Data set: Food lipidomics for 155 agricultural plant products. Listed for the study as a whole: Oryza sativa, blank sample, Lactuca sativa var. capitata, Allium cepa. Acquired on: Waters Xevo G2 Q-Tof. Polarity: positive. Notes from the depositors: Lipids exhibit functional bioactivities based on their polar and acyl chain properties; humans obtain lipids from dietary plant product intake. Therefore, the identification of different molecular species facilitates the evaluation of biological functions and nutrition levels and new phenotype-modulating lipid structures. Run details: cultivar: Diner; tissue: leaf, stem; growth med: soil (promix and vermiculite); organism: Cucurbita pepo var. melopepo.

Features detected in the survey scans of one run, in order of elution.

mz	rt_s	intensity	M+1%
778.559	535	3.5e2	-
710.470	535	8.5e2	64
714.506	535	6.3e2	-
851.804	535	5.5e2	-
865.814	535	4.9e2	-
689.505	535	4.7e2	-
719.658	535	8.3e2	-
712.489	535	7.8e2	-
907.507	535	7.0e2	33
733.669	535	4.4e2	-
704.638	535	3.6e2	-
965.830	535	3.4e2	-
890.053	535	5.3e2	-
191.182	535	4.2e2	-
758.562	535	3.4e2	-
943.860	535	3.2e2	-
872.567	536	1.2e3	-
756.562	536	5.6e2	-
784.508	536	4.4e2	-
792.735	536	3.3e2	-
666.624	536	4.4e2	-
665.602	536	3.6e2	-
698.605	536	3.0e2	-
790.755	536	8.2e2	-
149.929	536	7.6e2	-
279.160	536	5.7e2	-
781.511	536	5.0e2	-
917.830	536	5.0e2	-
734.672	536	4.2e2	-
369.355	536	3.1e2	-
1368.237	536	5.9e2	-
894.542	536	4.1e2	-
843.767	536	3.8e2	-
409.379	537	1.5e3	-
953.838	537	9.6e2	-
840.812	537	4.5e2	-
130.050	537	3.6e2	-
872.583	537	8.6e2	-
890.040	537	6.7e2	83
866.815	537	4.1e2	-
338.340	537	3.7e2	-
713.552	537	3.2e2	-
978.832	537	5.8e2	-
392.283	537	4.2e2	-
171.151	537	4.2e2	-
903.819	537	1.5e3	-
952.832	537	1.4e3	-
694.655	537	1.1e3	-
666.616	537	6.3e2	-
423.398	538	8.5e2	-
954.833	538	4.4e2	-
241.199	538	3.6e2	-
695.642	538	3.5e2	-
1367.226	538	3.4e2	-
718.653	538	1.0e3	-
865.805	538	7.9e2	-
665.623	538	5.4e2	-
780.558	538	4.2e2	-
676.622	538	9.7e2	-
562.533	538	6.2e2	-
163.149	538	5.6e2	-
892.534	538	3.9e2	-
780.541	538	3.6e2	-
757.547	538	3.2e2	-
840.763	539	5.5e2	-
410.393	539	3.5e2	-
710.477	539	9.4e2	-
279.153	539	4.8e2	-
781.529	539	3.3e2	-
893.536	539	9.3e2	81
690.492	539	7.6e2	-
810.781	539	5.2e2	-
880.610	539	5.0e2	-
714.491	539	3.9e2	-
790.739	540	1.4e3	-
285.258	540	4.3e2	-
409.384	541	1.4e3	-
690.508	541	8.0e2	-
714.512	541	5.8e2	-
707.641	541	5.4e2	-
1032.810	541	5.1e2	-
171.147	541	5.1e2	-
778.539	541	4.9e2	-
882.621	541	4.3e2	-
209.076	541	3.6e2	-
872.568	541	9.3e2	-
358.369	541	5.1e2	-
758.569	541	4.3e2	-
712.508	541	3.7e2	-
716.508	541	3.4e2	-
842.775	541	3.4e2	-
864.800	541	1.4e3	-
1033.823	541	6.6e2	-
671.458	541	5.7e2	-
693.441	541	5.2e2	-
842.756	541	4.8e2	72
906.828	541	4.0e2	-
327.305	542	6.6e2	-
689.483	542	5.5e2	-
791.747	542	8.2e2	-
881.616	542	7.5e2	-
1022.891	542	7.3e2	-
711.477	542	3.8e2	-
1023.834	542	3.4e2	-
707.649	542	9.3e2	-
149.932	542	8.8e2	-
689.496	542	5.2e2	-
890.814	542	4.5e2	-
865.783	543	6.4e2	-
167.035	543	5.5e2	-
691.507	543	4.6e2	-
392.296	543	4.2e2	-
573.484	543	4.2e2	-
940.828	543	3.0e2	-
902.810	544	1.4e3	-
714.503	544	5.7e2	-
410.379	544	5.5e2	-
714.669	544	4.7e2	-
778.555	544	4.3e2	-
904.830	544	3.4e2	-
671.470	544	3.5e2	-
902.825	545	1.5e3	-
706.650	545	1.4e3	-
864.807	545	9.1e2	-
894.519	545	4.8e2	-
890.807	545	3.7e2	-
701.705	545	3.0e2	-
908.521	545	4.0e2	-
712.496	546	4.4e2	-
693.459	546	4.2e2	-
873.574	546	3.2e2	-
903.819	546	8.0e2	-
779.747	546	3.7e2	-
907.519	546	3.4e2	-
778.527	547	6.4e2	-
171.152	547	4.1e2	-
929.838	547	3.5e2	-
928.848	548	3.7e2	-
830.791	549	6.0e2	-
833.733	549	3.7e2	-
872.587	549	9.2e2	-
714.504	549	4.4e2	-
688.499	549	1.0e3	-
756.558	549	9.3e2	-
188.962	549	7.2e2	-
783.503	549	4.3e2	-
1030.020	549	3.0e2	-
1035.863	549	8.6e2	-
395.369	549	6.9e2	-
832.703	549	6.8e2	-
676.608	549	6.6e2	-
779.539	549	4.3e2	-
870.823	549	4.2e2	-
869.799	549	4.0e2	-
671.453	549	4.0e2	-
778.761	549	3.2e2	69
710.465	550	6.0e2	-
979.868	550	5.5e2	-
573.489	550	3.6e2	-
891.814	550	3.6e2	-
896.538	550	3.2e2	-
692.624	550	1.2e3	50
854.818	550	6.0e2	-
842.790	550	4.5e2	-
712.491	550	1.1e3	-
693.449	550	3.6e2	-
879.053	550	3.4e2	-
758.560	551	1.1e3	-
1036.887	551	3.8e2	-
1083.709	551	6.7e2	-
893.533	551	6.0e2	-
207.156	551	3.9e2	-
710.477	552	6.0e2	-
694.639	552	4.3e2	-
1081.713	552	7.0e2	-
693.440	552	5.7e2	-
997.799	552	5.6e2	-
1108.913	552	4.1e2	35
1083.721	553	9.0e2	49
660.674	553	5.6e2	-
1021.871	553	3.7e2	-
171.154	553	3.1e2	-
715.430	553	3.0e2	-
778.553	553	3.6e2	-
853.795	554	1.0e3	57
1081.701	554	7.5e2	-
693.642	554	5.2e2	-
850.738	554	4.4e2	-
872.557	555	8.7e2	-
871.600	555	8.3e2	-
1035.904	555	6.4e2	53
998.796	555	5.3e2	-
854.810	555	5.0e2	-
879.819	555	8.5e2	-
706.655	555	4.4e2	-
995.859	556	1.2e3	27
610.653	556	8.5e2	59
954.856	556	6.6e2	-
919.836	556	4.4e2	-
689.496	557	8.5e2	-
955.852	557	6.6e2	-
171.149	557	6.4e2	-
848.781	557	3.5e2	-
391.286	558	1.3e3	-
149.934	558	9.2e2	-
573.503	558	5.6e2	-
880.830	558	5.1e2	-
894.533	558	4.5e2	-
593.620	559	7.9e2	-
806.794	559	5.8e2	-
756.549	560	8.5e2	-
167.036	560	5.7e2	-
637.664	560	5.3e2	-
338.340	560	4.5e2	-
392.295	560	4.1e2	-
878.813	560	1.4e3	-
756.558	560	7.0e2	-
677.622	560	6.7e2	-
892.544	560	3.6e2	-
994.871	560	1.4e3	-
671.462	560	6.9e2	-
712.484	560	6.7e2	-
747.600	560	5.6e2	-
893.551	560	8.9e2	-
712.498	560	8.5e2	-
908.655	560	3.7e2	-
1080.016	560	3.2e2	-
688.488	561	1.5e3	-
397.382	561	1.2e3	-
536.434	561	1.1e3	-
575.508	561	3.7e2	-
893.537	561	1.0e3	-
690.509	561	9.5e2	-
1033.842	561	4.6e2	-
747.666	561	3.7e2	-
1038.968	561	3.4e2	-
129.104	561	4.9e2	-
118.087	561	3.1e2	-
674.684	561	1.4e3	52
710.460	561	6.5e2	-
778.533	561	6.3e2	-
398.385	561	3.8e2	-
427.379	561	3.2e2	-
871.583	562	1.3e3	-
994.837	562	8.2e2	-
728.687	562	4.9e2	-
908.518	562	4.2e2	-
780.566	562	3.8e2	-
720.659	562	3.5e2	-
241.202	562	3.3e2	-
714.497	562	5.8e2	-
716.507	562	4.5e2	-
711.474	562	3.9e2	-
958.855	562	3.1e2	-
149.025	562	1.1e3	-
729.697	562	5.5e2	-
714.513	562	5.3e2	-
907.638	562	5.3e2	-
907.515	562	3.3e2	-
395.364	562	7.0e2	-
713.493	562	3.5e2	-
696.658	562	3.3e2	-
905.829	563	8.7e2	-
410.391	563	6.5e2	-
207.161	563	3.0e2	-
990.923	563	6.4e2	-
241.206	563	4.6e2	-
711.486	563	3.6e2	-
694.456	563	3.3e2	-
904.830	563	1.5e3	-
410.386	564	1.0e3	-
872.587	564	9.6e2	-
537.441	564	6.3e2	29
691.503	564	5.3e2	-
673.476	564	5.1e2	-
392.281	564	5.0e2	-
871.795	564	3.1e2	-
871.573	565	1.4e3	-
147.932	565	1.1e3	-
710.479	565	7.3e2	-
675.695	565	4.9e2	-
844.779	565	4.0e2	-
241.200	565	3.9e2	-
780.753	565	3.2e2	-
690.496	565	8.3e2	-
905.843	565	6.9e2	-
693.455	565	5.3e2	-
167.036	565	5.1e2	-
717.437	565	4.0e2	-
369.356	565	3.2e2	-
1006.900	565	3.1e2	-
536.440	565	9.7e2	-
991.920	565	5.3e2	-
792.569	565	3.3e2	-
188.959	565	1.2e3	-
369.342	565	7.0e2	-
930.840	566	7.1e2	20
908.549	566	4.1e2	-
369.350	566	4.9e2	-
716.522	566	3.0e2	-
756.548	566	8.1e2	-
892.527	566	6.4e2	-
713.485	566	3.5e2	-
682.651	566	3.3e2	-
645.641	566	1.1e3	-
867.829	566	4.9e2	-
1055.024	566	4.8e2	-
832.774	566	4.3e2	-
756.570	566	4.0e2	-
980.866	567	1.1e3	-
395.368	567	8.5e2	-
682.632	567	4.9e2	-
693.448	567	4.8e2	-
715.499	567	4.6e2	-
646.669	567	4.5e2	-
981.840	567	4.2e2	-
199.172	567	4.0e2	-
866.815	567	1.1e3	-
909.837	567	7.7e2	-
392.287	567	6.3e2	-
894.561	567	6.1e2	-
871.815	567	3.2e2	-
830.762	567	1.5e3	-
645.657	567	8.7e2	-
872.578	567	8.6e2	-
832.788	567	4.3e2	-
279.162	567	3.8e2	-
830.790	568	9.2e2	-
1022.917	568	5.7e2	-
664.698	568	4.3e2	-
169.132	568	3.7e2	-
867.812	568	3.5e2	-
171.145	568	3.5e2	-
895.543	568	3.4e2	-
149.932	568	1.0e3	-
892.834	568	4.3e2	-
695.474	568	3.9e2	-
893.861	568	3.7e2	-
910.796	568	9.5e2	-
671.466	568	5.6e2	-
838.810	568	5.6e2	-
537.428	568	5.1e2	-
689.498	568	4.9e2	-
171.151	568	3.2e2	-
536.441	569	1.1e3	-
893.541	569	6.7e2	-
710.483	569	6.2e2	34
873.586	569	5.4e2	-
892.811	569	3.7e2	-
463.426	569	3.4e2	-
693.449	569	6.1e2	-
645.668	569	3.1e2	-
199.170	569	3.0e2	-
547.511	570	1.2e3	-
396.361	570	5.9e2	-
690.483	570	4.5e2	-
714.510	570	5.6e2	-
758.569	570	4.9e2	-
997.681	570	3.6e2	76
909.650	570	8.1e2	-
894.539	570	6.4e2	-
392.283	570	4.7e2	-
949.852	570	6.8e2	81
158.155	570	5.4e2	-
824.723	570	5.3e2	-
338.344	570	4.4e2	-
562.531	570	4.0e2	-
820.772	570	3.9e2	-
424.795	570	3.2e2	-
327.302	571	4.3e2	-
392.292	571	4.3e2	-
338.339	571	3.2e2	-
907.653	571	6.1e2	-
671.478	571	4.0e2	-
537.444	571	5.2e2	-
999.663	571	4.8e2	-
832.781	571	3.7e2	-
207.161	571	3.4e2	-
907.634	572	8.0e2	-
892.816	572	6.9e2	-
167.035	572	6.7e2	-
910.644	572	5.8e2	-
279.159	572	3.2e2	-
909.617	572	5.0e2	-
892.534	572	3.9e2	-
690.506	572	1.1e3	-
562.541	572	6.7e2	-
792.555	572	5.3e2	-
547.522	572	5.0e2	-
950.856	572	3.2e2	-
710.478	573	6.1e2	-
757.555	573	4.2e2	-
562.526	573	3.8e2	-
894.534	573	3.6e2	86
911.827	573	3.5e2	-
111.092	573	3.5e2	-
409.385	573	1.2e3	-
894.551	573	5.1e2	-
386.402	573	3.9e2	-
1021.859	573	3.3e2	-
